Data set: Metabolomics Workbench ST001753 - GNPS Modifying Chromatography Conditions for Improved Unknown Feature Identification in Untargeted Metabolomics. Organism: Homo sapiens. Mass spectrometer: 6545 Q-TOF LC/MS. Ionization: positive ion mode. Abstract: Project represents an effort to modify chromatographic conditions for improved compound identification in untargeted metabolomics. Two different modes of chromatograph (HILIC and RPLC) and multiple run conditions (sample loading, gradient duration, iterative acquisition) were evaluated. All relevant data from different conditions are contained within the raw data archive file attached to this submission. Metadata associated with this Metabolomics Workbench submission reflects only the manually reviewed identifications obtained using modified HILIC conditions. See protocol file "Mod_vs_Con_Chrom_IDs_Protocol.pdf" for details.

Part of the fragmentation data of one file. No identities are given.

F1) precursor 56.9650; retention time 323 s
           Peak m/z RelativeIntensity %
---------------------------------------
            42.0355                  27
            56.9656                 100

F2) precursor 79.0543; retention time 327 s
           Peak m/z RelativeIntensity %
---------------------------------------
            51.0243                  36
            52.0249                   8
            53.0401                  15
            60.9746                   9
            60.9857                   5
            77.0396                 100
            77.0713                   2
            79.0547                  14

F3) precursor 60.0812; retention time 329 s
           Peak m/z RelativeIntensity %
---------------------------------------
            42.0349                   4
            43.0187                  29
            44.0506                 100
            45.0577                  14
            46.5096                   6
            57.9875                   4
            60.0816                  21

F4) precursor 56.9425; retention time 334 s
           Peak m/z RelativeIntensity %
---------------------------------------
            41.0267                  24
            41.0389                  14
            42.0352                 100
            56.9433                  57

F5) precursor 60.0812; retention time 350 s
           Peak m/z RelativeIntensity %
---------------------------------------
            42.0342                   5
            43.0191                  42
            44.0135                  12
            44.0506                 100
            44.7454                   4
            45.0580                  60
            60.0818                  38

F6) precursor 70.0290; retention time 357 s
           Peak m/z RelativeIntensity %
---------------------------------------
            41.0282                  12
            41.0386                  12
            42.0351                 100
            43.0194                  24
            43.0555                  65
            44.0500                  14
            53.0040                   8
            53.0390                   4
            53.9406                   5
            54.0341                   8
            68.0502                   8
            70.0292                  39

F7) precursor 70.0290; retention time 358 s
           Peak m/z RelativeIntensity %
---------------------------------------
            41.0402                   4
            42.0346                 100
            43.0199                  10
            43.0414                   8
            43.0546                  51
            44.0155                   3
            44.0508                  11
            53.0023                   6
            53.0398                   3
            55.0438                   9
            68.0500                   9
            70.0296                  53

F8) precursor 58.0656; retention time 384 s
           Peak m/z RelativeIntensity %
---------------------------------------
            42.0503                  87
            43.0582                 100
            55.9518                   8
            56.0681                  45

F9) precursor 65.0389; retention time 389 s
           Peak m/z RelativeIntensity %
---------------------------------------
            42.4907                  96
            65.0405                 100

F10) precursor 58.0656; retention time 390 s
           Peak m/z RelativeIntensity %
---------------------------------------
            41.0388                  25
            42.0349                 100
            42.0624                   4
            43.0427                  45
            56.0512                  35
            56.0796                   2
            58.0652                  19

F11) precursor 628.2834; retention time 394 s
           Peak m/z RelativeIntensity %
---------------------------------------
           110.0616                  12
           120.0794                  13
           129.1037                  10
           136.0727                   7
           192.0966                   8
           255.1331                   6
           306.1804                   5
           393.0886                   7
           429.2042                   9
           459.2219                   7
           466.2270                  14
           467.9697                   8
           494.2403                   6
           539.2271                   5
           544.2415                  27
           545.2379                   7
           556.2409                  17
           574.2523                  42
           575.2527                  12
           593.2518                  11
           610.2679                  36
           628.2804                 100

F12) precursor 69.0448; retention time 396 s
           Peak m/z RelativeIntensity %
---------------------------------------
            41.0390                  18
            42.0345                  36
            51.9845                   4
            52.0188                   5
            69.0457                 100

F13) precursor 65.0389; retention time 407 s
           Peak m/z RelativeIntensity %
---------------------------------------
            40.9703                 100
            40.9981                   4
            65.0393                  42

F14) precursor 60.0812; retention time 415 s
           Peak m/z RelativeIntensity %
---------------------------------------
            42.0343                  13
            43.0186                  42
            44.0502                 100
            45.0584                  19
            60.0832                   3

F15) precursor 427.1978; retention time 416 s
           Peak m/z RelativeIntensity %
---------------------------------------
            96.0445                   2
           110.0688                   2
           136.0598                   4
           144.0816                   2
           145.0838                   2
           146.0583                   3
           166.0846                  11
           177.1012                   5
           188.0697                 100
           189.0720                   5
           205.0963                  27
           223.1032                   5
           314.1191                   3
           402.1088                   2

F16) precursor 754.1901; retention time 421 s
           Peak m/z RelativeIntensity %
---------------------------------------
           118.0633                   6
           146.0591                   3
           188.0679                  28
           205.0965                 100
           206.0995                  10
           220.0238                   5
           302.0147                  11
           330.1605                   4
           346.0091                  51
           347.0072                  11
           539.5334                   3
           550.0280                   3
           550.0985                  73
           551.0548                   3
           551.0966                   4
           690.1759                   7
           693.1588                   3
           745.8571                   2

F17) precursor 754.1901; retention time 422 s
           Peak m/z RelativeIntensity %
---------------------------------------
           188.0708                  23
           204.0948                   3
           205.0960                 100
           205.1578                   3
           206.0996                  12
           230.0437                   3
           302.0202                   6
           346.0081                  53
           347.0112                   8
           397.0607                   4
           496.8947                   2
           519.1222                   2
           550.0975                  40
           551.1003                   5
           690.1785                   2

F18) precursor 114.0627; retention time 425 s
           Peak m/z RelativeIntensity %
---------------------------------------
            43.0297                  16
            44.0503                 100
            56.0496                   4
            56.9658                   8
            58.0293                   4
            59.0108                   4
            62.0138                   4
            63.0224                   4
            64.0298                  14
            72.9369                  59
            74.0159                   7
            86.0138                   2
            88.0303                   5
            89.0377                   9
           114.0633                   6

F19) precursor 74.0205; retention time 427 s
           Peak m/z RelativeIntensity %
---------------------------------------
            44.0578                 100
            46.0643                  85

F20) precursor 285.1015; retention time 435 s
           Peak m/z RelativeIntensity %
---------------------------------------
            43.0546                  13
            56.9658                   7
            86.0984                   6
            95.0881                   6
            96.0912                   7
            99.0121                  41
           110.0691                   9
           123.0121                  52
           125.0268                 100
           125.9983                   8
           127.0043                   7
           139.0425                  10
           155.0743                   6
           159.0888                  12
           162.0174                   7
           169.0166                  29
           170.0777                   7
           183.0667                  14
           207.1082                  11
           215.1403                   8
           227.0666                  12
           268.2177                   8

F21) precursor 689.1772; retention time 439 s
           Peak m/z RelativeIntensity %
---------------------------------------
           204.0827                   2
           205.0936                   4
           206.1020                   4
           283.0102                   3
           315.0641                   2
           340.0494                   3
           356.0290                   2
           412.1182                   3
           433.0379                   3
           460.2689                   3
           485.0870                 100
           485.1686                   3
           486.0884                  12
           486.1560                   3

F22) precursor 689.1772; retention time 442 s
           Peak m/z RelativeIntensity %
---------------------------------------
           188.0716                   8
           205.0981                   4
           206.0973                   4
           227.0789                   3
           280.9935                   5
           288.0677                   2
           302.0224                   2
           341.1547                   3
           371.1190                   2
           485.0871                 100
           486.0905                  10
           559.1415                   3
           573.0504                   3
           587.1303                   2
           689.1697                  15

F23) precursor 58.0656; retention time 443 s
           Peak m/z RelativeIntensity %
---------------------------------------
            42.0347                  37
            42.2338                   2
            42.2472                   2
            43.0431                  65
            56.0500                  34
            56.0770                   2
            58.0660                 100

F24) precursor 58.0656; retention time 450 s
           Peak m/z RelativeIntensity %
---------------------------------------
            42.0343                 100
            43.0426                  39
            58.0634                  17

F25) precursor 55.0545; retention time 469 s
           Peak m/z RelativeIntensity %
---------------------------------------
            54.0351                 100
            54.9374                  38
            54.9993                  17
            55.0191                  47
            55.0538                   7

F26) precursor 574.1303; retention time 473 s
           Peak m/z RelativeIntensity %
---------------------------------------
           113.0357                   8
           114.0915                  21
           136.0622                 100
           137.0638                  18
           157.0827                   5
           201.9732                   3
           204.0810                  16
           227.0636                  10
           268.0972                   4
           330.0485                   5
           331.0331                  16
           338.0005                  11
           371.1850                   6
           420.0740                   2
           424.9002                   5
           537.7416                   7
           556.2138                  10
           556.9877                   5
           574.1313                  19

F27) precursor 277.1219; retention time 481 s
           Peak m/z RelativeIntensity %
---------------------------------------
            43.0354                  83
            45.0502                  31
            60.0630                  61
            76.0409                  60
            84.0652                  24
            86.0508                  24
            99.1006                 100
           116.0382                  53
           116.0932                  38
           120.1028                  78
           129.1231                  20
           132.1017                  36
           133.0979                  25
           133.1200                  36
           144.0332                  41
           144.1035                  50
           145.1048                  28
           159.1201                  23
           162.0461                  94
           170.1137                  20
           176.1440                  21
           179.0707                  46

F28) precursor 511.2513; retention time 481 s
           Peak m/z RelativeIntensity %
---------------------------------------
            70.0850                  41
           127.1090                 100
           143.1011                   7
           155.1047                  79
           171.1005                  18
           187.1300                  60
           221.1602                  10
           237.1543                  12
           250.1429                   9
           263.1590                   8
           265.1863                  11
           268.1466                  33
           277.0864                  11
           320.1197                  13
           320.9355                   9
           325.1734                  34
           334.1809                  16
           335.0545                  10
           357.1985                  69
           358.1954                  11
           381.1051                   8
           454.2443                  13

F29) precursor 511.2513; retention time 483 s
           Peak m/z RelativeIntensity %
---------------------------------------
            70.0841                  43
           115.1077                  19
           127.1096                 100
           155.1037                  84
           187.1298                  66
           265.1865                  13
           268.1533                  21
           270.1415                  23
           280.1099                  16
           289.0870                  21
           297.1720                  25
           305.0386                  13
           309.0466                  21
           322.0950                  14
           336.0941                  19
           357.1962                  82
           380.0944                  18
           381.1296                  13
           454.2484                  25
           456.2057                  18
           470.0907                  15
           493.2455                  19

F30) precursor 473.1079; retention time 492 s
           Peak m/z RelativeIntensity %
---------------------------------------
            86.0965                  15
           110.0724                   3
           130.0874                   2
           175.0034                   3
           175.0342                 100
           186.1184                   5
           228.1347                  18
           237.0251                   3
           246.1780                  16
           282.1858                   3
           308.1570                   3
           321.0614                   4
           326.0648                   4
           341.0467                   4
           343.0437                  13
           343.1970                   3
           360.2280                   7
           385.1254                  16
           389.1189                   3
           428.9321                   5
           440.2354                   3
           473.1060                  38

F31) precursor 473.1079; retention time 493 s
           Peak m/z RelativeIntensity %
---------------------------------------
            86.0972                  17
           110.0716                   7
           129.1008                  21
           147.1128                  15
           175.0341                 100
           183.1131                   7
           186.1213                   6
           191.0059                   9
           200.1407                   6
           211.1061                   8
           228.1326                  79
           246.1806                  60
           274.1418                   5
           302.9951                   6
           315.1987                   6
           327.2005                  13
           342.2115                   5
           343.0396                   6
           343.1966                  15
           360.2250                  29
           385.1254                   8
           473.1055                  58

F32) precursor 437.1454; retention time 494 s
           Peak m/z RelativeIntensity %
---------------------------------------
            70.0642                   4
            78.9487                   3
            84.0805                   2
           139.0700                   2
           162.0187                   3
           189.0714                   4
           192.0710                   3
           193.0125                   4
           217.0671                   8
           233.0816                  92
           233.1363                   3
           234.0837                   6
           261.1220                  16
           261.9966                   3
           304.9911                   3
           307.0677                   7
           321.0607                 100
           322.0660                   7
           362.0769                   2
           407.2266                   4
           409.1626                   3
           416.2773                   2

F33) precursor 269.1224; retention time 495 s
           Peak m/z RelativeIntensity %
---------------------------------------
            81.0198                   5
            81.0564                   6
            83.0349                  44
            86.0958                   4
            97.0505                  11
            99.0290                  10
           109.0499                  22
           110.0727                   7
           111.0316                   8
           130.0631                   3
           135.9814                   4
           137.9842                   4
           139.0602                   5
           139.0967                 100
           152.1416                   4
           153.0379                   6
           164.9288                   4
           165.0751                  14
           167.0904                  38
           211.0818                  10
           223.1105                   6
           254.0656                   6

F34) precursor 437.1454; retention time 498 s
           Peak m/z RelativeIntensity %
---------------------------------------
            60.0567                   2
            70.0673                   6
            84.0807                   3
           100.1103                   2
           113.0217                   3
           129.1010                   3
           139.0708                   4
           173.0800                   3
           189.0724                   2
           217.0725                   6
           233.0816                  79
           234.0836                   8
           249.0352                   3
           261.1228                  15
           307.0692                   4
           308.0743                   4
           321.0606                 100
           322.0614                   2
           334.0634                   2
           348.1137                   3
           404.1872                   4

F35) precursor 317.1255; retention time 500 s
           Peak m/z RelativeIntensity %
---------------------------------------
            84.9600                  43
           116.0669                   4
           143.0014                 100
           153.0491                   3
           155.0387                   5
           157.0441                  12
           157.0789                   4
           167.0267                   5
           167.0405                   3
           171.0577                   6
           183.0256                  13
           185.0399                   9
           185.0896                   3
           186.9816                   5
           201.0426                  22
           212.1063                   3
           215.0483                   4
           227.1263                   4
           239.0860                   3
           243.0426                   3
           271.0479                   3
           271.1051                   3

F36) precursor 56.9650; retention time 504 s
           Peak m/z RelativeIntensity %
---------------------------------------
            42.0350                  12
            56.9654                 100

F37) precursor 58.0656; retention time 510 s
           Peak m/z RelativeIntensity %
---------------------------------------
            41.0382                   4
            42.0345                  84
            43.0424                  43
            58.0656                 100

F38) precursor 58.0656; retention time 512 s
           Peak m/z RelativeIntensity %
---------------------------------------
            41.0405                  49
            42.0336                  75
            43.0419                 100
            58.0648                  66

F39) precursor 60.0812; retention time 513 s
           Peak m/z RelativeIntensity %
---------------------------------------
            43.0195                  24
            44.0506                 100
            45.0578                  24
            60.0814                   6

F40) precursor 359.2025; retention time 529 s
           Peak m/z RelativeIntensity %
---------------------------------------
            70.0663                  39
            71.0836                  11
            86.0947                  19
           122.0271                  14
           129.1022                  15
           157.0593                  12
           158.0925                  16
           167.9949                  12
           172.0557                  13
           175.1189                 100
           182.0957                  14
           183.1132                  14
           207.1079                  12
           212.0618                  13
           213.1023                  11
           214.0144                  23
           255.1444                  18
           296.9995                  14
           299.0904                  34
           329.1890                  12
           342.1759                  16
           359.2033                  56

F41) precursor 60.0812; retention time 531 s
           Peak m/z RelativeIntensity %
---------------------------------------
            42.0502                  16
            43.0340                  13
            44.0296                  11
            44.0668                 100
            45.0381                   6
            45.0748                  40
            50.0057                   4

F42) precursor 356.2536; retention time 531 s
           Peak m/z RelativeIntensity %
---------------------------------------
            72.0999                   2
           125.1287                   4
           126.1115                   2
           136.1329                   2
           137.1157                   2
           154.1448                  24
           155.1278                   3
           155.1483                   3
           172.1557                 100
           185.1514                  10

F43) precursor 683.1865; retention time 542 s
           Peak m/z RelativeIntensity %
---------------------------------------
           296.1458                   6
           345.9782                   7
           350.0676                  11
           494.0010                   4
           507.1020                  10
           514.5646                   3
           524.1239                   4
           559.9633                   5
           562.5686                   5
           564.1243                  17
           565.1212                   7
           570.1489                   8
           617.1552                   4
           617.4807                   6
           621.1212                  12
           635.1560                   4
           638.1696                   4
           639.1544                   6
           647.1672                   5
           653.1807                  36
           665.1656                  10
           683.1848                 100

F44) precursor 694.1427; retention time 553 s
           Peak m/z RelativeIntensity %
---------------------------------------
           195.0860                  60
           223.1240                  18
           286.1348                   6
           305.1163                   3
           312.0497                  12
           335.1103                  25
           492.0999                  28
           492.1918                  15
           527.9719                   5
           546.6214                   3
           564.6213                  18
           568.9924                   7
           615.1777                   6
           650.1538                   8
           663.4424                  13
           675.9624                  40
           694.1433                 100

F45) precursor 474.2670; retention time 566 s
           Peak m/z RelativeIntensity %
---------------------------------------
            70.0649                   4
            86.0967                   7
           104.1069                   4
           110.0718                   4
           116.0730                   4
           118.0642                   4
           169.0533                   3
           175.1158                   6
           210.0500                   2
           271.1739                   4
           284.1120                   7
           327.1186                 100
           328.1194                  13
           341.2144                   3
           359.2389                  10
           360.2350                   3
           370.0532                   3
           415.0500                   5
           456.7229                   2
           457.0774                   2
           457.2401                   3
           474.2664                  61

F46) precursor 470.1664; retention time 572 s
           Peak m/z RelativeIntensity %
---------------------------------------
            60.0558                   3
            70.0655                   3
           127.0502                   3
           143.0812                   4
           182.0554                  15
           183.0709                   3
           197.1234                   5
           198.1226                   7
           210.0517                  81
           211.0525                   6
           224.0284                  28
           225.0356                   7
           234.1405                   4
           242.0737                   4
           269.1245                 100
           270.1250                  12
           277.1102                   3
           282.0984                   4
           322.1718                   3
           335.0934                   3
           414.7404                   4
           420.8587                   4

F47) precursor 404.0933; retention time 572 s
           Peak m/z RelativeIntensity %
---------------------------------------
           105.0334                   6
           181.0689                   2
           224.0279                 100
           225.0322                  14
           317.0056                   2
           327.0599                   2
           338.0818                   2
           340.0974                  11
           358.0883                   6
           360.0856                   3
           384.0882                   7
           386.0822                   3
           402.0957                   2
           404.0911                   4

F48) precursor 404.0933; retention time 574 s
           Peak m/z RelativeIntensity %
---------------------------------------
            77.0395                   2
            91.0541                   3
           105.0339                  11
           106.0349                   2
           112.0386                   2
           199.0316                   2
           224.0285                 100
           225.0319                  13
           241.0795                   2
           287.1209                   2
           330.0809                   2
           331.1269                   2
           340.0963                  19
           358.0824                   5
           360.0920                   5
           384.0840                   8
           385.0967                   3
           386.0807                   3
           387.0933                   2
           404.0927                   7

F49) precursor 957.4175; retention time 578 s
           Peak m/z RelativeIntensity %
---------------------------------------
           327.1560                  11
           587.0693                   3
           626.1029                   4
           660.0699                   4
           731.2739                  26
           779.0729                   3
           794.1429                  10
           821.1468                  23
           821.2205                   2
           846.1729                   8
           870.1736                   1
           878.1082                  11
           957.4070                 100

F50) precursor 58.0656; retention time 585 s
           Peak m/z RelativeIntensity %
---------------------------------------
            41.0401                  30
            42.0344                 100
            43.0425                  86
            43.1770                   7
            44.0502                  66
            58.0652                  83

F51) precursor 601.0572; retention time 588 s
           Peak m/z RelativeIntensity %
---------------------------------------
            88.1111                   7
           203.0540                   9
           232.9774                  11
           274.0893                  11
           298.0505                  18
           325.0616                 100
           326.0640                  11
           341.0498                   9
           342.0412                  27
           343.0469                  15
           360.1118                   8
           368.0382                   6
           368.0641                   6
           369.0482                  21
           370.0580                  22
           413.0383                  44
           414.0488                   8
           420.9796                   7
           421.9996                   6
           442.1155                   7
           486.2524                   9
           601.0514                   6

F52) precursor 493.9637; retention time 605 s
           Peak m/z RelativeIntensity %
---------------------------------------
           100.1135                   4
           108.0558                  10
           113.9937                   6
           114.0630                   8
           121.0531                   5
           130.0367                  16
           153.0288                  11
           168.1836                   9
           255.1241                   6
           264.9192                  11
           265.9325                   6
           285.0076                   5
           293.0223                  75
           294.0222                  18
           306.0533                   5
           307.0637                   5
           309.0172                  18
           323.1187                   8
           372.9795                 100
           373.9764                  18
           394.0504                   5
           423.2015                   5

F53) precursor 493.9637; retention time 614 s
           Peak m/z RelativeIntensity %
---------------------------------------
            70.0662                  20
            84.0819                  20
            98.9833                  10
           118.0830                  14
           121.0505                  11
           130.0399                  19
           169.1360                  13
           246.1664                  24
           247.1702                  19
           259.9148                  12
           264.9214                  50
           293.0226                 100
           294.0190                  12
           303.1651                  11
           309.0192                  58
           310.1778                  13
           335.0178                  23
           336.7134                  16
           372.9809                  68
           373.9799                  47
           452.9438                  11
           454.2159                  15

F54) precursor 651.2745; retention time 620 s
           Peak m/z RelativeIntensity %
---------------------------------------
           159.0907                  54
           183.0943                  20
           285.1350                  15
           297.1136                  17
           319.1403                  38
           333.1354                  45
           344.1585                  15
           380.9797                  15
           399.9156                  21
           444.9539                  14
           445.0401                  24
           448.1604                  26
           473.2110                  17
           483.1746                  17
           491.2189                  25
           501.2053                  33
           506.1746                  28
           519.2165                  30
           574.6650                  26
           599.0758                  18
           631.3029                  18
           651.2713                 100

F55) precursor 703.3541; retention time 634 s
           Peak m/z RelativeIntensity %
---------------------------------------
            86.0941                   6
           110.0691                   9
           127.0514                   4
           218.1073                   6
           246.1721                   6
           264.9286                   6
           288.2012                   8
           442.9803                   9
           476.1708                   9
           486.1856                   4
           493.2007                  40
           494.1962                   5
           505.2326                   7
           515.1814                  46
           516.1839                   5
           522.9963                   7
           530.6595                   6
           564.9011                   6
           582.9689                   7
           603.5833                   5
           671.6087                   4
           703.3510                 100

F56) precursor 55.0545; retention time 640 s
           Peak m/z RelativeIntensity %
---------------------------------------
            53.9386                 100
            53.9704                   2
            54.9377                  49
            54.9464                  42
            55.0090                   5

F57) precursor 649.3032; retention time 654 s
           Peak m/z RelativeIntensity %
---------------------------------------
           175.1166                   9
           204.0609                  19
           264.1233                  23
           293.1252                  11
           361.0799                  12
           361.1444                  12
           373.1612                  13
           444.1182                  23
           467.2539                  17
           493.1949                  28
           494.1852                  14
           524.5055                  35
           577.2376                  16
           583.2761                  11
           589.2609                  38
           590.2657                  20
           603.8194                  28
           631.2829                  39
           632.2747                  19
           633.2634                   9
           633.5151                   9
           649.3029                 100

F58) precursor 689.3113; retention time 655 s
           Peak m/z RelativeIntensity %
---------------------------------------
           209.0782                   3
           215.1311                   2
           313.1284                   5
           377.1726                   3
           386.9984                   1
           395.0482                   3
           400.1675                   2
           448.9604                   2
           462.7341                   1
           527.2546                   6
           529.2689                   3
           538.0777                   1
           544.3154                   3
           557.0209                   2
           569.2754                   8
           581.2656                   1
           608.8559                   1
           617.5174                   2
           632.2455                   1
           653.2957                   1
           671.3054                   3
           689.3090                 100

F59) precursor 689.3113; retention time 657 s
           Peak m/z RelativeIntensity %
---------------------------------------
           230.1385                   4
           234.9947                   7
           298.2007                   4
           386.9423                   6
           392.9080                  10
           403.0051                   2
           475.2791                   8
           479.2726                  12
           482.9773                   3
           486.1412                   8
           492.7475                   6
           501.3384                  10
           527.2500                   4
           569.2589                  18
           595.1948                  11
           627.3210                   2
           645.1917                   8
           653.2845                   5
           653.4564                   5
           670.9381                  14
           671.2935                   2
           689.3071                 100

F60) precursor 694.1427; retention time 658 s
           Peak m/z RelativeIntensity %
---------------------------------------
           280.0924                  78
           280.1371                  11
           352.0039                  32
           374.9005                  19
           477.5002                   5
           506.0750                  11
           556.1873                  14
           595.2635                   3
           613.8708                  19
           689.4778                  25
           694.1353                 100
